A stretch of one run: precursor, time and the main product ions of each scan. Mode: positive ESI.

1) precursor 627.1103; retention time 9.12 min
top [>50%] | 624.0372
high [15-50%] | 117.0961, 175.1343, 186.1266, 233.1819, 255.1593, 299.0592, 313.2004, 331.2143, 355.0730, 371.2458, 542.0056, 625.0380, 625.3162

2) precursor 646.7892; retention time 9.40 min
top [>50%] | 117.0957, 175.1361, 186.1285, 429.2896

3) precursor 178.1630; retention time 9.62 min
top [>50%] | 149.1239
high [15-50%] | 178.1626
mid [4-15%] | 134.0980, 135.1083, 136.1144, 148.1158, 150.1277
low [<4%] | 91.0602

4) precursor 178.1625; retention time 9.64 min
top [>50%] | 149.1231
high [15-50%] | 148.1167, 178.1617
mid [4-15%] | 134.0987, 135.1090, 150.1278
low [<4%] | 162.1344

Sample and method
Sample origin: Staphylococcus aureus
MS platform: maXis
Preparation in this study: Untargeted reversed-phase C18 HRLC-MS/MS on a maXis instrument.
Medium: RPMI
Method: RP-C18 untargeted LC-MS/MS, maXis
Title: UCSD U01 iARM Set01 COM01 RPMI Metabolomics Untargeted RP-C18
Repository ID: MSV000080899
